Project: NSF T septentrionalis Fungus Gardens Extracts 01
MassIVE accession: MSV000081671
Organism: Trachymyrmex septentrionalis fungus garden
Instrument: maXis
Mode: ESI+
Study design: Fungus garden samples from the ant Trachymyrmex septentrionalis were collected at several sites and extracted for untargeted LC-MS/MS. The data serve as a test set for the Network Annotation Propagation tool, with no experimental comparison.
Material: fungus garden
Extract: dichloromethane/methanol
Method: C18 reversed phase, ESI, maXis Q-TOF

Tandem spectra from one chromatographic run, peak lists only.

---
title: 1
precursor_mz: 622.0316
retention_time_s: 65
mz_array: [622.024, 540.992, 520.078, 495.027, 478.986, 477.992, 477.082, 458.130, 439.511, 423.469, 415.989, 405.106, 402.030, 400.232, 391.124, 380.913, 368.097, 363.049, 347.147, 337.101, 335.109, 321.912, 291.930, 282.141, 277.996, 239.075, 235.104, 234.917]
intensity_array: [1000, 84, 58, 54, 58, 62, 53, 53, 82, 70, 79, 52, 56, 56, 65, 54, 70, 65, 70, 56, 66, 58, 77, 58, 88, 89, 93, 78]

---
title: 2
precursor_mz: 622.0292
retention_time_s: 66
mz_array: [622.029, 585.069, 550.879, 540.007, 522.886, 504.973, 485.020, 477.981, 466.898, 462.518, 451.037, 415.172, 385.003, 384.037, 369.130, 347.938, 345.012, 344.065, 326.162, 309.042, 305.135, 301.055, 301.003, 295.194, 291.021, 268.075, 248.916, 235.104]
intensity_array: [1000, 64, 67, 96, 67, 61, 59, 75, 78, 58, 62, 86, 83, 98, 96, 58, 89, 90, 97, 58, 61, 106, 55, 79, 75, 67, 55, 64]

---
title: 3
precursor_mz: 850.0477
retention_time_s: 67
mz_array: [809.035, 807.998, 750.074, 725.615, 679.025, 607.727, 585.139, 584.058, 577.032, 570.427, 565.050, 546.901, 532.073, 518.138, 511.079, 484.002, 451.042, 441.199, 428.864, 397.069, 389.984, 379.056, 341.169, 335.108, 303.092, 270.086, 247.062, 221.087]
intensity_array: [161, 1000, 157, 232, 161, 246, 166, 128, 157, 137, 128, 131, 195, 139, 224, 130, 164, 122, 131, 151, 149, 162, 128, 162, 159, 143, 141, 133]

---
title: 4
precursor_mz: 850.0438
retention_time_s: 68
mz_array: [808.999, 808.102, 808.003, 727.621, 710.015, 691.031, 676.972, 675.046, 660.050, 648.129, 635.969, 597.031, 591.030, 584.923, 560.984, 549.141, 520.465, 507.074, 502.078, 489.969, 488.125, 413.028, 392.097, 364.127, 362.041, 281.143, 250.001, 243.083]
intensity_array: [224, 136, 1000, 112, 109, 95, 125, 109, 148, 105, 161, 158, 123, 105, 115, 107, 189, 97, 204, 118, 115, 145, 173, 118, 112, 118, 99, 117]

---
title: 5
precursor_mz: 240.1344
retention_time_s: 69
mz_array: [240.134, 237.012, 232.058, 224.999, 222.122, 205.140, 194.133, 187.091, 184.948, 180.098, 176.119]
intensity_array: [1000, 168, 145, 253, 141, 124, 185, 110, 162, 210, 81]

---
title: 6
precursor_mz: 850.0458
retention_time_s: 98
mz_array: [808.002, 807.240, 739.941, 725.143, 717.900, 706.437, 649.206, 648.956, 627.163, 609.034, 586.447, 580.997, 568.021, 551.973, 527.045, 523.010, 506.582, 491.024, 470.531, 454.055, 449.104, 434.913, 432.961, 414.067, 381.740, 304.114, 304.047, 233.082]
intensity_array: [1000, 82, 79, 100, 131, 106, 132, 82, 111, 125, 146, 116, 89, 102, 90, 130, 137, 93, 118, 125, 115, 103, 93, 141, 148, 114, 87, 114]

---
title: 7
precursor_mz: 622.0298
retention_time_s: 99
mz_array: [622.029, 584.096, 559.014, 540.014, 505.132, 495.051, 477.987, 455.993, 413.969, 406.157, 389.933, 385.008, 376.887, 371.970, 365.106, 365.067, 363.113, 351.089, 323.107, 301.026, 291.159, 290.004, 288.049, 287.957, 238.086, 207.067, 199.098, 186.076]
intensity_array: [1000, 90, 69, 75, 75, 80, 83, 101, 79, 72, 92, 57, 64, 55, 63, 55, 83, 76, 60, 78, 85, 57, 76, 65, 91, 68, 106, 92]

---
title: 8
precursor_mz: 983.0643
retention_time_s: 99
mz_array: [929.500, 922.009, 842.048, 799.167, 764.585, 762.031, 737.202, 715.081, 713.502, 705.576, 693.037, 686.929, 673.020, 661.127, 622.057, 604.040, 577.059, 539.611, 511.544, 488.186, 454.194, 439.161, 345.075, 330.146, 304.074, 297.136, 285.165, 209.077]
intensity_array: [159, 1000, 143, 145, 153, 123, 241, 177, 185, 121, 149, 123, 131, 109, 135, 121, 145, 171, 155, 133, 153, 109, 143, 139, 189, 143, 181, 139]

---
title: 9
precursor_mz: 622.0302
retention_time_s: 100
mz_array: [622.025, 558.025, 540.018, 528.276, 524.042, 478.971, 463.147, 436.103, 424.137, 412.049, 382.040, 379.136, 378.147, 378.043, 361.067, 342.997, 340.045, 337.917, 312.981, 308.083, 299.072, 298.136, 283.116, 261.103, 247.050, 243.050, 231.047, 211.040]
intensity_array: [1000, 151, 186, 76, 89, 78, 133, 131, 105, 120, 102, 89, 92, 126, 173, 118, 202, 104, 142, 76, 115, 125, 144, 115, 155, 87, 118, 160]

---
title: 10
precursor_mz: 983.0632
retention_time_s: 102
mz_array: [951.261, 924.026, 923.072, 922.166, 922.018, 894.869, 891.962, 884.239, 819.991, 789.986, 748.068, 668.102, 666.071, 664.042, 653.052, 644.126, 638.603, 625.942, 608.339, 600.037, 586.185, 568.070, 563.013, 504.106, 465.129, 324.091, 323.098, 279.033]
intensity_array: [51, 136, 104, 112, 1000, 85, 76, 73, 76, 63, 78, 142, 55, 117, 160, 108, 81, 92, 84, 68, 93, 57, 79, 82, 60, 85, 101, 66]

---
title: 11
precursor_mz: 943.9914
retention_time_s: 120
mz_array: [943.987, 931.218, 831.254, 790.080, 735.462, 726.885, 720.464, 704.104, 703.144, 690.176, 640.012, 627.111, 622.132, 607.464, 606.993, 599.206, 590.096, 587.104, 582.934, 570.830, 553.058, 515.087, 512.019, 479.125, 461.176, 367.144, 353.153, 325.183]
intensity_array: [1000, 134, 150, 132, 152, 152, 160, 136, 162, 192, 136, 134, 144, 140, 255, 190, 140, 255, 140, 142, 168, 128, 146, 168, 150, 132, 136, 148]

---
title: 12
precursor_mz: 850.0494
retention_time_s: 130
mz_array: [810.042, 809.027, 808.999, 808.002, 763.131, 734.083, 685.117, 670.232, 666.156, 655.896, 643.202, 634.043, 602.095, 591.174, 586.995, 561.073, 555.583, 549.451, 534.071, 529.155, 505.049, 503.582, 486.246, 479.126, 385.433, 383.062, 235.091, 227.124]
intensity_array: [110, 208, 236, 1000, 128, 159, 135, 120, 155, 139, 142, 110, 120, 164, 154, 132, 135, 112, 164, 145, 135, 184, 123, 110, 182, 150, 176, 130]

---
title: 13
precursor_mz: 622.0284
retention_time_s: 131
mz_array: [622.030, 540.008, 476.104, 460.003, 426.087, 421.993, 416.470, 410.027, 408.048, 400.994, 371.151, 366.681, 366.068, 351.043, 339.163, 337.208, 337.123, 333.298, 329.188, 326.169, 311.117, 307.965, 287.944, 281.098, 267.946, 258.025, 221.112, 218.075]
intensity_array: [1000, 154, 115, 130, 129, 112, 120, 154, 144, 151, 156, 191, 120, 130, 144, 105, 122, 120, 144, 249, 161, 174, 99, 114, 107, 132, 120, 105]

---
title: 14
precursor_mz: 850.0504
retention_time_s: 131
mz_array: [809.032, 808.000, 711.306, 675.971, 659.996, 655.995, 651.041, 645.167, 616.037, 590.967, 565.076, 563.035, 554.544, 549.499, 529.095, 467.527, 449.184, 444.802, 432.965, 386.126, 367.115, 331.045, 322.918, 295.167, 277.097, 266.948, 217.094, 192.049]
intensity_array: [205, 1000, 123, 150, 211, 246, 142, 136, 129, 127, 129, 171, 138, 157, 146, 169, 117, 146, 140, 125, 102, 117, 113, 152, 144, 148, 180, 111]

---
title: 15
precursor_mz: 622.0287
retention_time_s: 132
mz_array: [622.026, 545.137, 540.017, 478.002, 456.036, 443.036, 433.023, 428.085, 423.178, 413.260, 387.041, 383.102, 381.151, 367.173, 348.063, 340.146, 330.025, 325.172, 325.118, 323.112, 304.127, 297.092, 296.977, 277.093, 266.115, 254.046, 229.069, 222.098]
intensity_array: [1000, 93, 121, 77, 80, 82, 77, 100, 102, 90, 111, 73, 78, 89, 74, 91, 123, 72, 102, 77, 112, 76, 98, 94, 96, 78, 86, 103]

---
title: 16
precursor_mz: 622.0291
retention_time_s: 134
mz_array: [622.026, 605.233, 575.228, 555.996, 540.002, 489.069, 444.363, 420.051, 399.001, 384.168, 381.137, 376.121, 375.067, 368.138, 365.151, 363.077, 359.062, 348.982, 340.962, 335.198, 335.155, 320.107, 313.069, 307.917, 297.110, 282.071, 280.146, 252.128]
intensity_array: [1000, 111, 152, 102, 172, 109, 158, 112, 102, 130, 107, 114, 99, 143, 124, 138, 118, 116, 126, 196, 114, 152, 111, 130, 131, 102, 104, 111]

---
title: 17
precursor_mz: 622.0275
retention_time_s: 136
mz_array: [622.025, 542.929, 540.172, 540.006, 539.235, 530.090, 494.023, 478.003, 457.990, 455.991, 441.201, 439.204, 415.974, 405.201, 405.076, 399.162, 394.132, 393.976, 357.205, 349.114, 345.182, 343.171, 341.157, 330.187, 313.051, 275.075, 275.050, 228.177]
intensity_array: [1000, 85, 94, 209, 96, 80, 76, 72, 83, 71, 65, 66, 105, 79, 69, 66, 78, 65, 75, 85, 91, 162, 102, 111, 74, 74, 76, 78]

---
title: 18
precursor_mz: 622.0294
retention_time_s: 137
mz_array: [622.027, 571.070, 558.010, 549.073, 540.008, 529.123, 492.202, 459.065, 446.993, 437.679, 423.986, 379.172, 370.112, 358.125, 357.128, 350.944, 341.160, 333.136, 325.019, 323.048, 305.018, 301.073, 264.138, 260.040, 221.116, 216.905, 184.074, 177.051]
intensity_array: [1000, 127, 107, 101, 179, 108, 111, 90, 117, 116, 113, 121, 121, 113, 111, 116, 185, 130, 112, 107, 108, 140, 104, 179, 96, 115, 105, 109]

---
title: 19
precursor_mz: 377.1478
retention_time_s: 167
mz_array: [377.150, 375.060, 329.038, 315.145, 311.021, 281.069, 273.050, 262.125, 259.077, 249.121, 245.075, 244.093, 243.171, 243.087, 242.156, 242.032, 235.117, 230.077, 216.078, 207.019, 206.014, 198.070, 193.097, 189.114, 187.079, 182.129, 175.020, 172.089]
intensity_array: [129, 95, 97, 102, 84, 92, 81, 96, 103, 130, 82, 218, 101, 1000, 81, 107, 110, 92, 138, 85, 80, 126, 145, 83, 83, 98, 135, 97]

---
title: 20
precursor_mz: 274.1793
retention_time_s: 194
mz_array: [274.181, 261.007, 259.033, 257.070, 255.013, 247.086, 242.034, 237.106, 235.054, 215.041, 212.101, 212.028, 209.134, 206.071, 199.106, 196.058, 191.100, 185.065, 180.116, 179.083, 172.151, 172.111, 164.062, 112.920]
intensity_array: [1000, 24, 56, 97, 70, 89, 63, 101, 49, 73, 65, 61, 66, 23, 87, 82, 72, 87, 75, 101, 81, 186, 70, 28]

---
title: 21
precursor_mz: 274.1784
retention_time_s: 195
mz_array: [274.178, 272.205, 247.067, 242.990, 241.108, 228.103, 227.160, 227.113, 225.079, 213.083, 212.068, 212.030, 199.068, 195.108, 194.109, 193.116, 193.087, 191.109, 188.069, 177.094, 175.078]
intensity_array: [1000, 52, 75, 60, 45, 141, 71, 36, 155, 111, 86, 160, 114, 142, 135, 103, 70, 74, 144, 193, 170]

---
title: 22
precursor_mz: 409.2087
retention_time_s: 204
mz_array: [409.214, 407.200, 375.114, 347.181, 335.151, 327.170, 327.148, 309.095, 298.053, 281.090, 267.127, 267.036, 266.160, 263.145, 253.126, 250.148, 249.072, 243.143, 240.124, 237.003, 231.093, 219.075, 203.104, 201.044, 198.092, 187.053, 183.072, 181.100]
intensity_array: [1000, 596, 298, 369, 200, 190, 206, 220, 198, 169, 269, 210, 210, 206, 178, 200, 171, 471, 182, 204, 202, 188, 227, 175, 200, 192, 190, 178]

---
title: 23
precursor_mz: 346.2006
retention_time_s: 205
mz_array: [346.202, 330.208, 328.123, 293.090, 276.103, 273.138, 271.133, 264.136, 263.126, 258.148, 255.099, 250.149, 249.107, 245.067, 238.073, 237.170, 234.093, 231.066, 229.121, 217.157, 210.133, 205.084, 199.122, 196.121, 185.140, 180.090, 179.075, 175.119]
intensity_array: [1000, 76, 77, 85, 92, 77, 75, 83, 157, 80, 76, 75, 89, 86, 86, 82, 88, 128, 85, 82, 93, 76, 78, 84, 102, 90, 95, 120]

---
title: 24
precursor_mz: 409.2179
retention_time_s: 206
mz_array: [409.218, 407.209, 403.046, 391.208, 371.181, 365.170, 363.056, 359.257, 345.136, 336.095, 331.208, 329.178, 328.189, 325.135, 321.141, 307.143, 286.070, 283.082, 277.173, 265.101, 260.072, 249.128, 249.050, 219.112, 209.052, 203.141, 182.145, 173.123]
intensity_array: [1000, 459, 181, 177, 230, 259, 179, 208, 187, 204, 189, 204, 193, 183, 206, 195, 210, 185, 187, 187, 191, 243, 183, 193, 187, 210, 193, 263]

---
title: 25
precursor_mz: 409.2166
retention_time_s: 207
mz_array: [409.217, 407.167, 394.161, 393.071, 358.246, 348.079, 345.184, 328.157, 325.156, 321.079, 320.182, 318.153, 301.138, 299.143, 287.041, 282.166, 269.150, 263.136, 261.084, 243.097, 237.180, 223.062, 220.137, 213.130, 207.146, 202.124, 177.054, 173.130]
intensity_array: [1000, 225, 160, 150, 146, 154, 142, 172, 164, 142, 162, 208, 193, 152, 169, 144, 150, 142, 147, 149, 144, 159, 142, 149, 144, 167, 212, 169]

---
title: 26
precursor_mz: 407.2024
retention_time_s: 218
mz_array: [407.203, 405.188, 391.205, 391.159, 388.207, 381.225, 381.118, 377.176, 359.186, 354.173, 342.674, 325.210, 317.104, 312.072, 306.125, 298.190, 291.152, 284.180, 264.155, 263.096, 259.135, 247.104, 227.068, 224.068, 215.104, 209.127, 201.045, 195.114]
intensity_array: [1000, 607, 409, 218, 223, 225, 194, 215, 194, 218, 213, 223, 249, 237, 263, 225, 220, 239, 249, 203, 215, 268, 230, 201, 189, 335, 292, 282]

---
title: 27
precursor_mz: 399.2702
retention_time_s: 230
mz_array: [399.266, 379.167, 351.187, 338.279, 337.270, 334.245, 327.047, 326.154, 317.167, 315.176, 303.203, 297.138, 275.163, 271.207, 257.197, 253.158, 247.166, 247.130, 221.098, 215.144, 215.029, 214.068, 211.149, 211.103, 205.084, 204.134, 203.139, 175.078]
intensity_array: [312, 259, 268, 170, 1000, 177, 197, 161, 372, 165, 216, 168, 195, 177, 161, 223, 168, 275, 167, 165, 197, 168, 206, 296, 215, 161, 225, 174]

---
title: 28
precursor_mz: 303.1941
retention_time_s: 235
mz_array: [269.121, 260.106, 257.187, 257.162, 252.144, 252.016, 244.026, 243.079, 239.182, 234.089, 233.162, 230.125, 227.079, 217.119, 217.070, 213.091, 201.145, 200.094, 196.071, 187.148, 187.112, 183.118, 180.104, 178.074, 177.100, 176.109, 173.094, 169.101]
intensity_array: [657, 486, 736, 872, 450, 836, 679, 679, 436, 743, 1000, 550, 415, 657, 650, 564, 600, 736, 436, 600, 400, 707, 579, 407, 900, 750, 586, 586]

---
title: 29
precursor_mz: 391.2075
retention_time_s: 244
mz_array: [391.206, 373.191, 371.210, 371.139, 360.225, 355.233, 323.048, 315.167, 315.065, 311.202, 309.139, 307.130, 304.191, 304.132, 303.249, 293.119, 289.076, 287.154, 271.190, 269.250, 269.193, 257.149, 251.072, 242.985, 235.100, 227.111, 206.052, 168.065]
intensity_array: [1000, 139, 213, 139, 132, 340, 169, 141, 132, 150, 153, 152, 132, 138, 143, 134, 134, 167, 153, 145, 179, 141, 207, 145, 132, 155, 183, 143]

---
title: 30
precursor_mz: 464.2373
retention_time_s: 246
mz_array: [447.237, 437.253, 436.244, 392.218, 391.226, 390.237, 380.222, 379.224, 353.008, 349.073, 333.217, 331.243, 323.207, 316.137, 307.166, 299.043, 295.166, 289.120, 288.104, 279.138, 265.152, 260.122, 249.048, 243.214, 230.111, 207.144, 202.031, 198.067]
intensity_array: [187, 127, 399, 129, 222, 464, 190, 1000, 136, 178, 236, 127, 125, 129, 180, 140, 132, 125, 151, 144, 302, 130, 132, 134, 134, 124, 149, 171]

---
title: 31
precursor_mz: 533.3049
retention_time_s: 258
mz_array: [531.369, 517.239, 503.265, 487.304, 470.312, 437.231, 426.188, 420.224, 416.275, 399.262, 387.222, 373.196, 357.137, 336.178, 330.152, 321.070, 313.215, 313.155, 311.197, 309.201, 309.151, 287.055, 237.137, 227.179, 219.135, 209.157, 196.070, 187.149]
intensity_array: [308, 194, 217, 1000, 187, 223, 205, 198, 205, 310, 176, 179, 201, 214, 176, 188, 176, 181, 210, 185, 196, 602, 217, 194, 203, 190, 177, 234]

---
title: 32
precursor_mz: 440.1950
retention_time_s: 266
mz_array: [438.323, 404.272, 360.228, 360.055, 338.674, 314.232, 290.101, 275.173, 273.222, 271.177, 268.223, 258.215, 257.212, 240.200, 239.201, 239.173, 231.176, 229.123, 222.189, 221.190, 205.086, 204.182, 203.180, 197.146, 193.197, 179.177, 179.147, 169.117]
intensity_array: [83, 67, 84, 65, 84, 534, 67, 84, 59, 68, 69, 72, 84, 147, 759, 67, 60, 82, 149, 711, 63, 154, 1000, 58, 178, 65, 62, 59]

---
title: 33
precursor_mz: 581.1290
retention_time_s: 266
mz_array: [579.370, 579.326, 579.271, 578.302, 543.183, 523.320, 503.144, 476.206, 453.682, 436.022, 426.182, 413.694, 376.005, 372.077, 367.171, 366.044, 350.082, 331.029, 319.131, 311.095, 310.203, 305.054, 304.049, 303.049, 255.178, 247.160, 207.101, 185.086]
intensity_array: [109, 94, 206, 98, 111, 108, 152, 93, 112, 109, 101, 94, 117, 93, 96, 90, 95, 101, 96, 99, 114, 92, 479, 1000, 100, 92, 92, 157]

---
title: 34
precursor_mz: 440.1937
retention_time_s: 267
mz_array: [440.191, 391.266, 375.259, 356.208, 333.225, 315.248, 314.233, 299.198, 296.220, 295.208, 288.128, 284.177, 283.176, 272.107, 265.197, 257.209, 249.184, 240.202, 239.200, 235.130, 222.195, 221.188, 220.132, 210.077, 204.179, 203.179, 195.041, 179.148]
intensity_array: [73, 73, 67, 65, 64, 104, 429, 81, 91, 105, 67, 89, 80, 70, 67, 84, 74, 152, 557, 65, 191, 812, 64, 65, 182, 1000, 82, 146]

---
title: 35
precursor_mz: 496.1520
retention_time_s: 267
mz_array: [493.276, 493.240, 422.282, 420.158, 418.198, 416.203, 403.277, 398.185, 380.175, 372.202, 370.196, 355.197, 354.191, 343.156, 339.231, 336.183, 330.062, 328.209, 317.190, 305.164, 295.160, 267.167, 249.147, 247.068, 225.160, 223.067, 197.093, 179.107]
intensity_array: [209, 161, 155, 162, 158, 190, 201, 476, 362, 312, 155, 289, 825, 244, 163, 1000, 177, 177, 252, 169, 235, 159, 153, 200, 152, 163, 149, 228]

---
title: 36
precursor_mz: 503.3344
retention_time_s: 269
mz_array: [503.328, 501.316, 487.346, 469.314, 468.318, 449.258, 437.305, 421.300, 364.186, 355.164, 351.192, 339.154, 337.188, 303.197, 280.161, 269.156, 263.168, 259.170, 255.171, 253.160, 243.133, 223.146, 209.125, 205.161, 203.106, 197.130, 175.147, 174.058]
intensity_array: [1000, 451, 261, 234, 309, 268, 258, 268, 212, 222, 337, 212, 216, 234, 238, 303, 363, 228, 427, 313, 265, 235, 228, 273, 268, 315, 339, 214]

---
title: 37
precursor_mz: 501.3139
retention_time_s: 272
mz_array: [501.318, 499.259, 476.517, 465.304, 425.218, 405.260, 388.120, 368.237, 361.152, 359.185, 353.221, 345.208, 339.145, 331.205, 308.091, 275.173, 271.203, 263.182, 261.162, 253.153, 249.143, 229.158, 229.119, 225.126, 215.101, 195.161, 189.162, 187.141]
intensity_array: [1000, 266, 100, 112, 153, 99, 102, 139, 97, 118, 120, 118, 117, 135, 100, 115, 103, 98, 113, 111, 157, 127, 107, 138, 159, 96, 97, 109]

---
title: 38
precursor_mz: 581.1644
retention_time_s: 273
mz_array: [579.306, 567.298, 561.298, 561.269, 509.292, 482.288, 468.165, 467.215, 428.132, 392.077, 364.215, 361.195, 357.132, 327.155, 313.113, 301.124, 287.050, 280.107, 274.083, 273.075, 272.050, 271.057, 263.174, 261.041, 217.124, 199.072, 188.153, 187.106]
intensity_array: [177, 116, 148, 138, 149, 117, 109, 181, 128, 123, 116, 111, 130, 136, 115, 111, 129, 116, 212, 1000, 186, 537, 174, 154, 109, 119, 117, 115]

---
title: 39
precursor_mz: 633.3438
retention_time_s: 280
mz_array: [633.350, 631.286, 587.295, 521.185, 520.273, 441.277, 401.287, 378.112, 359.673, 318.178, 317.175, 315.195, 305.200, 300.171, 299.166, 284.191, 253.155, 251.126, 231.164, 227.141, 209.130, 209.045, 201.097, 192.063, 190.101, 189.089, 172.091, 171.077]
intensity_array: [43, 36, 34, 35, 31, 28, 28, 31, 28, 151, 1000, 40, 29, 60, 75, 37, 59, 31, 36, 42, 29, 29, 33, 32, 45, 205, 37, 35]

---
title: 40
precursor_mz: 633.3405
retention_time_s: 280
mz_array: [633.340, 630.362, 591.225, 550.251, 517.104, 490.300, 488.158, 439.359, 437.334, 415.218, 411.699, 410.199, 341.272, 318.180, 317.175, 317.139, 313.111, 299.165, 296.127, 287.062, 281.188, 272.163, 254.159, 253.129, 230.116, 227.145, 212.080, 189.090]
intensity_array: [363, 178, 207, 176, 200, 171, 183, 365, 453, 262, 205, 229, 171, 486, 1000, 178, 239, 923, 207, 224, 167, 231, 301, 205, 189, 183, 174, 215]

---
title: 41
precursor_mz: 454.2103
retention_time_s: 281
mz_array: [437.313, 437.191, 436.326, 426.156, 421.265, 409.312, 349.082, 328.255, 323.162, 310.236, 290.167, 285.183, 267.176, 253.217, 253.156, 253.123, 250.189, 241.149, 235.204, 223.114, 218.084, 217.198, 215.138, 207.070, 193.169, 191.112, 189.129, 187.110]
intensity_array: [142, 146, 131, 131, 134, 171, 133, 177, 193, 323, 143, 134, 163, 464, 130, 134, 191, 145, 701, 131, 159, 1000, 212, 131, 191, 308, 220, 152]

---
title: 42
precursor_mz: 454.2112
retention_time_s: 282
mz_array: [411.108, 408.275, 398.659, 394.241, 383.264, 351.190, 328.247, 313.214, 299.164, 283.216, 273.163, 259.111, 253.216, 239.149, 236.206, 235.204, 231.138, 218.193, 217.194, 217.053, 215.186, 213.127, 205.198, 197.151, 197.129, 193.156, 179.142, 175.149]
intensity_array: [135, 135, 185, 153, 202, 135, 456, 138, 153, 152, 160, 140, 441, 135, 146, 1000, 138, 173, 575, 199, 141, 155, 143, 213, 141, 158, 134, 176]

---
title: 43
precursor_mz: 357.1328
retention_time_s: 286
mz_array: [357.128, 355.116, 344.267, 337.107, 320.041, 319.094, 299.212, 299.124, 298.084, 295.097, 289.129, 287.095, 285.071, 283.064, 282.145, 282.086, 281.081, 267.107, 249.168, 240.075, 215.082, 206.044, 195.066, 194.045, 183.029, 181.011, 179.026, 177.020]
intensity_array: [654, 239, 179, 291, 157, 194, 172, 205, 264, 307, 180, 219, 165, 496, 215, 344, 953, 140, 149, 165, 219, 139, 152, 200, 189, 1000, 154, 324]

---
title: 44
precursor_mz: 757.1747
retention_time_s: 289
mz_array: [753.502, 666.322, 599.687, 582.167, 571.668, 504.760, 502.073, 497.735, 493.324, 466.107, 411.148, 409.268, 405.216, 380.048, 366.186, 365.691, 359.171, 339.230, 332.136, 304.043, 303.049, 294.211, 292.165, 289.176, 287.047, 286.110, 285.098, 214.120]
intensity_array: [130, 96, 112, 130, 109, 137, 137, 106, 116, 123, 113, 99, 101, 110, 105, 100, 100, 96, 117, 128, 1000, 132, 138, 113, 106, 125, 95, 109]

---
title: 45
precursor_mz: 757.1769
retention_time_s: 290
mz_array: [669.282, 649.263, 641.450, 580.310, 566.736, 563.229, 540.200, 497.162, 492.300, 487.235, 479.248, 453.229, 432.197, 428.184, 404.165, 391.206, 343.103, 334.654, 312.084, 304.064, 303.048, 297.187, 291.197, 290.227, 235.133, 211.114, 203.136, 187.076]
intensity_array: [89, 90, 88, 94, 146, 107, 111, 90, 91, 111, 95, 148, 164, 88, 100, 94, 95, 94, 90, 112, 1000, 115, 101, 94, 90, 100, 91, 103]

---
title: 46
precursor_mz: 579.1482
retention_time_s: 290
mz_array: [577.299, 576.314, 537.289, 514.234, 508.293, 463.284, 461.301, 437.215, 417.335, 411.127, 409.223, 399.135, 388.255, 347.100, 343.077, 304.055, 302.076, 301.068, 300.174, 289.140, 287.053, 279.087, 273.151, 241.125, 230.159, 224.090, 205.102, 195.046]
intensity_array: [211, 141, 128, 111, 118, 113, 107, 122, 225, 143, 124, 127, 108, 108, 101, 119, 211, 1000, 108, 104, 167, 241, 126, 97, 131, 121, 146, 118]

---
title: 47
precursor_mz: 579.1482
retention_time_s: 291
mz_array: [577.373, 577.314, 576.331, 561.302, 558.377, 531.289, 513.292, 510.281, 487.226, 458.692, 445.117, 405.252, 402.669, 397.190, 388.201, 385.225, 370.068, 359.133, 337.132, 320.059, 304.067, 302.079, 301.073, 285.077, 279.090, 271.095, 233.105, 209.000]
intensity_array: [77, 76, 57, 94, 95, 66, 74, 59, 61, 96, 80, 73, 92, 57, 66, 59, 82, 85, 58, 64, 60, 58, 1000, 67, 142, 57, 69, 58]

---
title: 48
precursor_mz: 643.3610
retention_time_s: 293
mz_array: [643.362, 641.401, 641.310, 640.422, 492.678, 441.087, 360.147, 333.134, 332.193, 331.188, 331.077, 329.177, 326.168, 317.134, 314.183, 313.235, 313.179, 312.797, 295.167, 289.070, 285.186, 267.176, 249.188, 231.136, 203.107, 185.097, 183.111, 173.096]
intensity_array: [22, 35, 28, 24, 22, 22, 24, 26, 197, 447, 34, 34, 31, 33, 209, 31, 1000, 23, 28, 23, 32, 86, 22, 23, 93, 192, 26, 24]

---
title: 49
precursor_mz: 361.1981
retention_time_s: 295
mz_array: [361.201, 357.029, 345.163, 341.181, 329.173, 314.168, 299.211, 299.162, 291.100, 281.120, 277.159, 273.141, 269.069, 267.060, 265.197, 263.139, 253.165, 253.116, 243.099, 237.103, 231.201, 225.122, 217.162, 217.089, 213.044, 210.051, 207.135, 201.167]
intensity_array: [1000, 93, 225, 85, 67, 73, 90, 59, 101, 56, 53, 94, 94, 99, 74, 62, 86, 55, 62, 77, 105, 58, 68, 245, 87, 96, 61, 74]

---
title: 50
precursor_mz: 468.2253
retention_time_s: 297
mz_array: [436.273, 415.257, 393.054, 392.190, 385.271, 378.229, 342.259, 325.257, 324.250, 293.105, 276.151, 267.232, 255.083, 254.092, 250.222, 249.221, 249.167, 241.122, 232.213, 231.214, 217.086, 207.176, 193.163, 185.156, 181.128, 181.109, 179.110, 170.009]
intensity_array: [170, 212, 183, 178, 167, 183, 532, 168, 290, 163, 157, 968, 194, 167, 414, 1000, 184, 163, 224, 591, 200, 321, 236, 176, 196, 181, 188, 186]

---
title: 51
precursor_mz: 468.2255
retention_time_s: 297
mz_array: [466.287, 466.197, 451.298, 433.271, 343.266, 342.268, 335.065, 296.261, 285.213, 268.232, 267.234, 257.120, 250.219, 249.222, 249.163, 248.168, 247.134, 239.145, 232.217, 231.211, 217.126, 211.107, 207.209, 207.174, 185.131, 179.144, 175.146, 173.137]
intensity_array: [100, 112, 112, 172, 141, 331, 130, 223, 128, 355, 563, 110, 118, 1000, 150, 119, 145, 131, 125, 523, 102, 119, 101, 117, 110, 152, 113, 108]
